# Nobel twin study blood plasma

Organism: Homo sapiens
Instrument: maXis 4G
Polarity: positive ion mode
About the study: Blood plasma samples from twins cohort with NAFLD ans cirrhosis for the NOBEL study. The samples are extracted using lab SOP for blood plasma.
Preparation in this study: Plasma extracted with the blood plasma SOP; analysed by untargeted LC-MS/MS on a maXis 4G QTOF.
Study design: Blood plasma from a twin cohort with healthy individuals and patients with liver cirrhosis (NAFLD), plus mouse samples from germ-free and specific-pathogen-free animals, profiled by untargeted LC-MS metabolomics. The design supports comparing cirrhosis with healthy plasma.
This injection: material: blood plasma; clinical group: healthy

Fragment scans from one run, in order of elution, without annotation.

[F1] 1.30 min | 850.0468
mass/charge:
182.9823; 203.0512; 227.0604; 227.9237; 451.9537; 489.4915; 543.9650; 565.1460; 591.9912; 650.0708; 655.9639; 807.9985; 808.9993; 809.9828
Intensity:
7; 7; 6; 8; 6; 6; 7; 6; 6; 5; 6; 100; 13; 6

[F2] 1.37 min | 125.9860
mass/charge:
78.9972; 79.0520; 80.0511; 84.9602; 85.9651; 109.1012
Intensity:
7; 5; 3; 100; 4; 8

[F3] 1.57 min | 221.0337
mass/charge:
84.9610; 102.9700; 106.0289; 129.0168; 135.0439; 147.0367; 153.9603; 159.9539; 175.0181; 179.0004; 184.0939; 193.0011; 203.0692; 221.0338
Intensity:
60; 17; 7; 8; 7; 11; 7; 13; 9; 10; 8; 10; 8; 100

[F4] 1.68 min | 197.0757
mass/charge:
83.0486; 97.0222; 99.0049; 106.0305; 115.0335; 129.0195; 143.0385; 147.0498; 154.0031; 156.0558; 165.0630; 175.0284; 181.1581; 193.0395
Intensity:
10; 22; 11; 32; 100; 13; 12; 12; 12; 22; 11; 17; 14; 20

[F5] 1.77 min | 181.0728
mass/charge:
74.9764; 83.0858; 88.9298; 97.0269; 97.9705; 113.9629; 124.0512; 138.9880; 141.9566; 142.0393; 159.9736; 161.0444; 166.9891; 181.0736
Intensity:
5; 8; 5; 5; 7; 8; 15; 5; 30; 4; 14; 5; 4; 100

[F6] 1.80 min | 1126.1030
mass/charge:
115.0540; 144.0821; 146.0419; 146.0613; 159.0903; 188.0711; 189.0791; 205.0992; 206.0980; 674.4577; 677.9767; 922.0097; 923.0268; 943.9850
Intensity:
6; 4; 6; 13; 7; 100; 5; 85; 19; 4; 4; 48; 12; 5

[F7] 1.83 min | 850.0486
mass/charge:
216.9587; 227.9293; 246.9192; 249.0586; 319.9325; 368.9863; 388.9826; 635.1102; 635.9636; 637.9471; 650.1198; 807.9962; 809.0035; 850.0373
Intensity:
9; 8; 7; 10; 13; 7; 8; 7; 9; 8; 7; 100; 40; 8

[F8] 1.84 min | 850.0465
mass/charge:
227.9249; 229.9291; 237.9682; 245.9361; 299.9210; 359.9489; 582.4612; 621.0167; 646.9705; 686.7759; 808.0045; 808.9949; 841.2358; 850.0350
Intensity:
8; 9; 9; 10; 14; 9; 8; 9; 9; 8; 100; 16; 8; 8

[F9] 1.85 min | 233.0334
mass/charge:
84.0436; 84.9589; 85.0275; 125.9872; 143.9991; 144.1067; 162.0090; 163.0320; 173.0799; 177.0454; 205.0443; 207.0309; 215.0198; 223.0467
Intensity:
41; 86; 100; 56; 61; 38; 93; 63; 86; 46; 64; 48; 39; 96

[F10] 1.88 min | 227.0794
mass/charge:
84.9610; 107.0531; 113.9630; 122.0566; 125.0593; 141.0978; 143.9339; 146.9645; 163.9565; 167.0871; 205.0031; 211.0257; 211.0462; 227.0816
Intensity:
9; 13; 10; 9; 9; 10; 9; 10; 10; 10; 10; 12; 21; 100

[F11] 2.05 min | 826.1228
mass/charge:
132.0759; 144.0815; 146.0599; 188.0700; 189.0702; 205.0979; 206.1065; 227.0820; 274.9274; 329.9550; 476.0002; 477.9840; 622.0301; 623.0267
Intensity:
5; 5; 8; 33; 4; 30; 4; 3; 3; 4; 4; 3; 100; 10

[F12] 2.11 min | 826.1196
mass/charge:
144.0811; 146.0588; 188.0703; 189.0769; 205.0984; 206.1016; 331.9555; 393.9720; 475.9931; 540.0072; 558.0189; 622.0290; 623.0350; 624.0353
Intensity:
3; 10; 33; 7; 44; 4; 3; 3; 3; 4; 3; 100; 11; 4

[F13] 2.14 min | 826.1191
mass/charge:
144.0806; 146.0606; 188.0706; 189.0787; 205.0971; 206.1021; 227.0779; 351.9561; 393.9667; 455.9947; 540.0048; 558.0162; 622.0304; 623.0311
Intensity:
4; 6; 36; 3; 32; 4; 3; 2; 3; 2; 3; 2; 100; 13

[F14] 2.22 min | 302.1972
mass/charge:
87.0450; 102.0891; 123.1160; 136.0574; 152.0344; 190.0025; 191.0620; 219.1053; 226.9474; 242.1135; 266.1314; 271.1842; 283.1722; 302.1985
Intensity:
17; 45; 18; 25; 18; 20; 21; 20; 20; 19; 18; 26; 40; 100

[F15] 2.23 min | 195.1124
mass/charge:
98.0597; 108.9870; 109.0677; 132.0431; 135.0436; 136.0719; 141.0223; 146.0351; 151.0885; 152.0692; 155.0057; 173.0363; 179.0603; 195.1146
Intensity:
16; 4; 4; 5; 7; 7; 6; 6; 5; 5; 4; 5; 6; 100

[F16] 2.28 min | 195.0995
mass/charge:
83.0091; 93.0556; 107.0484; 135.0432; 136.0649; 148.1105; 154.0845; 154.1241; 173.0332; 179.0532; 180.9332; 186.9683; 190.9918; 195.0992
Intensity:
16; 12; 17; 30; 16; 18; 17; 18; 15; 13; 17; 18; 17; 100

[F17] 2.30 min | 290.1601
mass/charge:
85.0297; 101.0243; 118.0845; 129.0505; 142.9640; 147.0714; 164.9859; 184.0358; 221.0329; 229.2145; 265.0836; 278.1105; 288.1689; 290.1625
Intensity:
10; 14; 5; 14; 5; 8; 6; 5; 5; 6; 8; 5; 9; 100

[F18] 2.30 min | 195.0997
mass/charge:
118.0276; 123.0401; 124.1142; 135.0439; 138.0582; 144.9783; 149.1066; 153.0361; 159.0668; 161.0119; 164.0990; 167.1186; 190.9597; 195.0996
Intensity:
17; 17; 16; 76; 10; 16; 14; 11; 14; 14; 20; 15; 17; 100

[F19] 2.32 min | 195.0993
mass/charge:
82.9414; 99.0454; 110.0696; 135.0045; 135.0439; 136.1148; 139.1247; 152.1159; 154.9643; 155.0719; 159.0851; 162.0287; 175.0229; 195.0974
Intensity:
15; 21; 12; 13; 53; 17; 16; 14; 14; 14; 15; 17; 12; 100

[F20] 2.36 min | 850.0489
mass/charge:
202.0521; 216.9486; 221.0413; 229.0946; 229.1411; 299.9180; 397.9352; 398.1190; 458.4694; 503.0310; 543.9460; 675.9654; 807.9993; 809.0046
Intensity:
10; 16; 11; 16; 10; 12; 10; 10; 10; 10; 13; 10; 100; 22

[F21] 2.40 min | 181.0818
mass/charge:
105.0333; 118.0388; 120.0647; 120.0824; 123.0440; 124.0457; 131.9730; 139.0778; 141.9609; 151.0608; 156.1405; 157.9725; 159.9708; 165.0670
Intensity:
100; 27; 21; 43; 81; 20; 25; 20; 45; 29; 21; 23; 24; 24

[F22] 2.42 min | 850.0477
mass/charge:
129.0516; 227.0823; 227.9259; 245.9460; 247.9285; 478.9586; 577.0729; 614.6078; 620.0755; 642.9664; 648.2201; 683.9299; 808.0009; 809.0195
Intensity:
10; 10; 21; 9; 9; 10; 13; 9; 9; 10; 9; 9; 100; 11

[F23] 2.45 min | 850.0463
mass/charge:
175.9847; 227.9295; 237.9719; 246.9210; 247.9312; 390.9532; 410.9766; 435.4701; 543.9540; 675.9896; 807.8505; 808.0035; 809.0064; 850.0527
Intensity:
11; 10; 9; 12; 10; 10; 9; 9; 15; 20; 9; 100; 25; 17

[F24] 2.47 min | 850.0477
mass/charge:
115.0407; 175.9888; 212.1078; 306.9757; 319.9351; 345.0364; 524.7006; 600.8801; 612.2073; 675.9836; 808.0070; 809.0004; 812.2451; 850.0468
Intensity:
9; 9; 9; 9; 11; 10; 8; 10; 9; 12; 100; 11; 10; 20

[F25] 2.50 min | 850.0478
mass/charge:
111.9828; 211.1304; 248.9153; 283.9107; 299.9252; 499.0294; 501.0695; 610.8815; 807.8406; 807.9288; 808.0009; 809.0087; 810.0325; 850.0552
Intensity:
10; 10; 11; 10; 13; 9; 11; 9; 12; 9; 100; 42; 10; 14

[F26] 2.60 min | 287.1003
mass/charge:
120.0803; 122.1036; 123.0375; 129.1063; 155.0667; 157.1096; 164.0379; 205.0826; 242.0825; 247.1514; 247.2874; 270.0761; 271.1352; 287.1026
Intensity:
27; 17; 30; 17; 19; 19; 22; 16; 25; 17; 18; 21; 16; 100

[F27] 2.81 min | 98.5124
mass/charge:
77.9980; 87.0042; 88.0253; 96.0097
Intensity:
19; 100; 33; 97

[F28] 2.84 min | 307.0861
mass/charge:
93.0379; 108.0435; 120.0439; 123.0793; 123.8467; 124.0877; 136.0406; 184.0079; 204.0449; 241.1015; 259.1156; 301.1709; 303.9721; 307.0882
Intensity:
3; 4; 6; 4; 3; 10; 4; 15; 7; 3; 3; 4; 3; 100

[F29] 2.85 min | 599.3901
mass/charge:
83.0206; 99.0405; 159.0655; 171.9138; 216.1251; 217.0329; 239.1075; 267.1141; 300.9942; 312.9258; 324.1230; 325.1384; 524.8442; 599.3882
Intensity:
21; 15; 19; 18; 45; 17; 18; 19; 20; 17; 15; 16; 16; 100

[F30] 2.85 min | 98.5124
mass/charge:
87.0042; 95.0217; 96.0097; 97.0084
Intensity:
100; 16; 34; 15

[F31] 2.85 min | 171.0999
mass/charge:
84.9631; 88.0123; 107.0344; 113.9674; 115.0550; 125.0511; 132.0408; 141.0559; 147.0494; 152.1083; 155.1108; 161.0668; 165.0024; 171.0995
Intensity:
19; 10; 9; 12; 11; 9; 11; 10; 11; 13; 10; 9; 14; 100

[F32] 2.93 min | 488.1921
mass/charge:
130.0518; 155.1095; 205.0804; 210.1113; 211.1109; 226.0264; 239.0888; 301.0721; 302.0689; 354.8025; 357.2391; 441.9324; 465.1148; 486.1978
Intensity:
10; 7; 7; 100; 20; 7; 10; 91; 9; 8; 7; 8; 9; 9

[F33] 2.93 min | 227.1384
mass/charge:
86.0979; 101.0223; 106.9614; 113.9639; 114.0562; 114.0897; 129.9541; 130.0050; 130.0633; 145.9267; 160.9795; 204.9738; 210.1590; 227.1412
Intensity:
71; 15; 15; 24; 20; 14; 14; 17; 15; 14; 14; 17; 20; 100

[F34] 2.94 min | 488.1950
mass/charge:
84.0812; 165.0540; 192.0281; 210.1112; 211.1086; 301.0750; 302.0694; 320.9478; 354.9916; 375.0403; 420.9490; 432.4557; 441.5107; 486.1725
Intensity:
13; 9; 10; 100; 17; 94; 12; 10; 12; 10; 10; 9; 12; 15

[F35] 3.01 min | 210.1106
mass/charge:
84.9582; 98.0600; 101.0589; 110.0573; 117.0379; 143.0623; 145.0504; 147.9883; 153.1037; 163.1312; 173.0232; 189.9841; 191.0412; 210.1125
Intensity:
5; 6; 5; 5; 6; 5; 5; 6; 5; 11; 5; 6; 5; 100

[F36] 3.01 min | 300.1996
mass/charge:
81.0684; 102.0924; 123.1176; 145.0501; 193.1381; 202.1110; 203.1114; 207.0833; 214.0724; 217.1208; 219.0207; 243.0717; 247.0570; 300.2001
Intensity:
8; 28; 35; 8; 100; 20; 8; 8; 9; 9; 8; 10; 10; 60

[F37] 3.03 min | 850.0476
mass/charge:
201.0960; 245.9396; 319.9344; 320.1637; 433.9607; 495.9665; 539.0399; 601.2558; 620.9819; 642.8846; 645.9544; 807.9995; 809.0078; 824.9561
Intensity:
8; 7; 9; 7; 8; 7; 9; 8; 8; 9; 9; 100; 20; 9

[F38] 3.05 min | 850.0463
mass/charge:
154.9938; 155.9864; 162.9881; 205.9275; 227.9206; 299.9286; 332.9856; 456.8218; 662.4915; 718.3718; 808.0014; 808.9982; 810.0246; 850.0423
Intensity:
12; 10; 10; 15; 10; 20; 10; 10; 9; 11; 100; 24; 9; 11

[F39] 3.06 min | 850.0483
mass/charge:
227.9304; 228.9038; 271.1471; 447.0127; 528.9811; 620.6254; 675.9979; 697.2669; 708.9365; 709.6636; 727.2609; 808.0049; 808.9925; 850.0544
Intensity:
5; 5; 5; 5; 5; 6; 5; 6; 8; 5; 6; 100; 12; 20

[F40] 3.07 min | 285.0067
mass/charge:
117.0574; 118.0607; 137.0566; 143.0747; 158.0848; 223.9745; 224.9750; 225.9678; 241.1342; 265.9825; 266.9833; 267.9787; 268.9813; 285.0052
Intensity:
22; 9; 11; 21; 13; 43; 9; 39; 8; 27; 25; 100; 23; 20

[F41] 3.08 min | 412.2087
mass/charge:
79.0550; 104.1077; 116.9863; 125.0016; 133.0685; 150.0561; 184.0744; 185.0768; 215.0802; 229.1451; 255.0636; 297.0906; 340.9798; 412.2055
Intensity:
6; 18; 7; 12; 8; 7; 58; 10; 8; 9; 9; 7; 7; 100

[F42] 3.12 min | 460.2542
mass/charge:
176.0905; 186.1246; 189.0815; 216.1221; 228.0473; 228.0704; 239.0946; 246.1326; 247.1078; 280.0527; 327.2280; 331.2130; 363.2619; 460.2570
Intensity:
24; 17; 18; 100; 17; 20; 17; 31; 20; 19; 17; 18; 19; 91

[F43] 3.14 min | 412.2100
mass/charge:
86.0972; 104.1080; 105.1086; 120.0576; 124.9984; 166.0570; 176.9908; 184.0726; 185.0569; 229.1454; 349.1106; 386.4431; 394.2070; 412.2123
Intensity:
8; 32; 13; 5; 7; 4; 5; 51; 4; 10; 4; 4; 5; 100

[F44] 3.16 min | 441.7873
mass/charge:
116.9994; 128.0890; 200.9858; 202.1030; 219.0872; 232.0005; 252.1668; 253.0500; 267.1592; 280.9653; 294.1326; 313.1194; 334.7038; 441.7926
Intensity:
14; 14; 13; 18; 16; 18; 14; 17; 24; 13; 16; 14; 14; 100

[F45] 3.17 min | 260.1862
mass/charge:
85.0275; 86.0321; 99.0840; 158.0687; 173.1506; 175.9904; 200.1660; 201.1101; 209.1572; 209.9272; 216.0283; 224.0695; 235.9960; 260.1872
Intensity:
53; 6; 9; 5; 7; 7; 7; 14; 5; 6; 5; 7; 6; 100

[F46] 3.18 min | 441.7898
mass/charge:
157.1004; 196.9835; 202.1048; 205.0105; 268.9969; 281.1372; 295.1987; 328.1468; 334.1057; 364.0854; 365.0974; 380.1238; 439.7619; 441.7851
Intensity:
14; 13; 19; 15; 17; 14; 22; 15; 19; 13; 13; 17; 13; 100

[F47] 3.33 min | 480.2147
mass/charge:
80.9508; 135.0782; 146.0292; 168.0806; 181.0847; 200.0907; 239.1212; 263.0572; 285.1252; 286.1410; 300.1176; 343.1436; 436.2309; 480.2113
Intensity:
17; 21; 21; 19; 17; 17; 29; 22; 45; 36; 17; 22; 24; 100

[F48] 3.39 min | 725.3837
mass/charge:
159.0762; 159.0936; 199.1862; 271.1559; 299.1049; 323.1846; 393.7184; 395.2115; 416.2224; 515.2739; 515.7623; 580.2995; 595.3027; 725.3862
Intensity:
9; 17; 8; 8; 10; 10; 8; 11; 14; 10; 11; 9; 10; 100

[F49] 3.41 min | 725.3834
mass/charge:
86.0956; 142.0635; 245.1879; 253.1700; 297.0567; 354.9983; 391.8985; 402.2495; 455.7657; 471.2081; 508.3229; 565.3275; 690.3945; 725.3888
Intensity:
19; 26; 20; 21; 20; 25; 20; 21; 20; 23; 20; 26; 24; 100

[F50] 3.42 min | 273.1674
mass/charge:
96.0461; 99.0428; 109.0649; 141.0927; 165.0060; 169.0118; 169.0856; 183.1376; 189.0048; 211.0849; 219.0754; 253.1757; 254.1214; 273.1661
Intensity:
13; 17; 12; 15; 13; 15; 14; 16; 15; 13; 16; 14; 13; 100

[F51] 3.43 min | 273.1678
mass/charge:
85.0297; 91.0524; 120.0927; 123.1162; 136.0780; 166.0182; 169.0380; 176.9911; 193.0875; 209.0111; 218.0050; 251.0562; 271.1171; 273.1676
Intensity:
11; 11; 10; 18; 14; 12; 14; 10; 11; 12; 11; 13; 11; 100

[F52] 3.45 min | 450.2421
mass/charge:
86.0968; 130.0702; 132.1047; 140.0846; 159.0903; 160.0964; 236.1483; 243.1984; 254.2087; 262.0422; 309.0600; 326.1825; 379.2584; 407.2531
Intensity:
100; 17; 44; 12; 18; 12; 9; 10; 10; 9; 9; 9; 9; 10

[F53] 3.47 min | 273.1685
mass/charge:
79.0553; 83.0367; 85.0305; 107.0829; 121.0662; 124.1114; 129.0764; 195.0418; 214.9216; 221.0475; 221.0841; 221.1095; 271.1008; 273.1661
Intensity:
10; 10; 11; 16; 11; 11; 10; 10; 13; 15; 25; 10; 11; 100

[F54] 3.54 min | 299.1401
mass/charge:
118.0911; 120.0601; 125.0804; 135.0089; 144.9593; 170.1398; 194.0960; 197.1116; 203.1061; 225.1052; 228.1561; 230.0274; 239.1265; 263.1825
Intensity:
66; 57; 57; 63; 60; 57; 100; 55; 65; 57; 78; 58; 80; 63

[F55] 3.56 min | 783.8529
mass/charge:
84.0797; 129.1007; 171.0726; 181.1334; 213.0850; 240.1393; 328.2128; 432.9953; 459.2313; 470.2331; 510.4767; 775.8797; 781.9431; 783.8527
Intensity:
18; 39; 12; 12; 23; 18; 14; 15; 13; 19; 14; 13; 15; 100

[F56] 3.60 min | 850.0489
mass/charge:
225.9333; 339.1394; 403.2344; 459.5362; 462.8989; 488.0446; 490.7271; 507.1998; 543.9569; 675.9726; 759.2518; 807.9997; 809.0051; 850.0441
Intensity:
10; 7; 9; 8; 8; 8; 12; 8; 11; 22; 9; 100; 18; 11

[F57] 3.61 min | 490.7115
mass/charge:
86.0994; 110.0702; 132.9584; 138.0664; 190.9824; 245.0763; 306.1412; 307.1824; 378.1270; 418.1740; 420.1623; 434.1745; 468.2264; 490.7127
Intensity:
7; 21; 5; 5; 5; 5; 6; 5; 9; 8; 7; 7; 5; 100

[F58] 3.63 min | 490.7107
mass/charge:
84.0812; 110.0718; 186.0215; 292.2416; 315.0798; 325.1628; 341.1400; 347.0423; 351.9603; 365.0664; 407.0836; 434.6757; 469.1853; 490.7139
Intensity:
13; 12; 11; 11; 12; 11; 12; 12; 13; 12; 14; 15; 13; 100

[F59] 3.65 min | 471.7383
mass/charge:
86.0965; 87.1006; 110.0704; 132.1030; 159.0906; 169.0773; 245.1828; 296.1502; 324.1440; 341.1419; 350.1547; 397.1843; 406.1909; 454.1844
Intensity:
100; 8; 8; 45; 4; 7; 9; 10; 7; 7; 5; 6; 4; 4

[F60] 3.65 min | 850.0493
mass/charge:
113.0760; 185.9502; 196.0999; 245.9376; 279.1616; 317.9333; 530.4722; 579.4793; 641.5714; 675.9827; 753.7518; 807.9996; 809.0008; 848.0244
Intensity:
16; 13; 14; 20; 13; 15; 15; 13; 13; 14; 16; 100; 20; 14
